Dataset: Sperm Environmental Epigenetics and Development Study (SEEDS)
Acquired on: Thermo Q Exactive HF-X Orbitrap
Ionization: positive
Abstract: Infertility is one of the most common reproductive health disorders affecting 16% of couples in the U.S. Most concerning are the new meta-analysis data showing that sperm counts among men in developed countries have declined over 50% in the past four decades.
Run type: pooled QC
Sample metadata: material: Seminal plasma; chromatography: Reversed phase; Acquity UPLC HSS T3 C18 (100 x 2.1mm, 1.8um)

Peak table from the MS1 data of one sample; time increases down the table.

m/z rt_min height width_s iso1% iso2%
88.076 0.87 8.4e5 56 - -
454.156 0.87 8.3e5 7 - -
112.051 0.89 1.3e7 4 - -
422.454 0.89 6.8e6 4 41 -
135.084 0.89 6.5e6 4 - -
174.087 0.89 4.8e6 6 - -
269.812 0.89 3.8e6 4 - -
331.659 0.89 3.5e6 8 - -
174.096 0.89 3.4e6 7 - -
269.161 0.89 3.2e6 4 - -
215.606 0.89 2.8e6 6 - -
338.165 0.89 2.7e6 4 - -
192.123 0.89 2.5e6 4 - -
359.120 0.89 1.8e6 8 - -
276.964 0.89 1.6e6 4 - -
400.518 0.91 2.6e7 4 46 -
300.640 0.91 9.3e6 4 - -
216.123 0.91 2.1e6 4 - -
299.085 0.91 2.1e6 5 - -
140.068 0.93 2.0e7 6 - -
219.098 0.93 1.1e7 7 - -
373.682 0.93 1.0e7 4 - -
138.091 0.93 6.5e6 4 - -
144.102 0.93 5.8e6 5 - -
130.098 0.93 5.3e6 4 - -
266.075 0.93 4.8e6 4 - -
172.133 0.93 3.1e6 4 - -
73.078 0.93 3.1e6 4 - -
324.154 0.93 2.5e6 4 - -
349.111 0.93 2.0e6 17 - -
218.011 0.93 1.3e6 5 - -
324.651 0.95 1.7e7 5 - -
186.112 0.95 1.3e7 5 - -
407.652 0.95 1.0e7 7 37 -
95.016 0.95 6.4e6 5 - -
217.129 0.95 3.2e6 7 - -
246.145 0.95 2.4e6 5 - -
814.297 0.95 1.2e6 5 - -
212.103 0.97 2.2e7 5 8 -
125.071 0.97 1.1e7 6 - -
231.111 0.97 3.7e6 5 - -
204.117 0.99 2.2e7 5 - -
206.127 0.99 2.0e7 5 - -
144.102 0.99 1.7e7 4 7 -
204.128 0.99 1.1e7 5 - -
204.129 0.99 9.8e6 5 - -
187.116 0.99 6.0e6 4 - -
178.086 0.99 4.8e6 5 - -
86.032 0.99 2.9e6 4 - -
451.168 0.99 2.3e6 6 - -
311.145 0.99 1.9e6 5 - -
277.122 0.99 1.6e6 5 - -
118.050 0.99 1.6e6 10 - -
353.174 1.01 2.2e7 4 - -
150.969 1.01 1.1e7 6 - -
102.970 1.01 1.0e7 6 - -
203.139 1.01 1.0e7 5 23 -
132.958 1.01 9.4e6 6 - -
163.977 1.01 9.3e6 6 - -
120.981 1.01 6.4e6 6 - -
136.953 1.01 5.7e6 7 - -
84.960 1.01 5.2e6 7 - -
116.986 1.01 5.1e6 6 - -
149.961 1.01 4.8e6 7 - -
166.086 1.01 4.5e6 7 - -
164.985 1.01 4.2e6 5 - -
118.943 1.01 3.9e6 7 - -
134.997 1.01 3.6e6 5 - -
159.013 1.01 3.0e6 6 - -
113.035 1.01 2.9e6 21 - -
115.050 1.01 2.8e6 6 - -
173.029 1.01 2.1e6 7 - -
144.998 1.01 1.8e6 10 - -
191.972 1.01 1.4e6 10 - -
93.045 1.01 1.0e6 10 - -
164.948 1.01 9.5e5 13 - -
118.979 1.01 9.1e5 7 - -
203.103 1.03 2.0e7 10 24 -
354.663 1.03 6.4e6 3 - -
400.846 1.03 3.6e6 3 - -
228.087 1.03 3.6e6 5 - -
408.144 1.03 3.0e6 6 - -
169.011 1.03 2.9e6 8 - -
104.963 1.03 2.8e6 11 - -
259.042 1.03 2.3e6 6 - -
219.050 1.03 1.9e6 9 - -
122.974 1.03 1.2e6 9 - -
204.087 1.05 2.0e7 13 - -
348.070 1.05 1.8e7 3 - -
395.168 1.05 1.2e7 6 17 -
400.133 1.05 1.1e7 5 - -
112.051 1.05 1.0e7 3 - -
231.098 1.05 7.8e6 5 10 -
390.137 1.05 6.4e6 3 - -
140.071 1.05 4.2e6 6 - -
259.092 1.05 3.7e6 6 - -
126.055 1.05 3.6e6 32 - -
90.948 1.05 2.9e6 12 - -
124.076 1.05 2.5e6 5 - -
185.092 1.05 2.3e6 7 - -
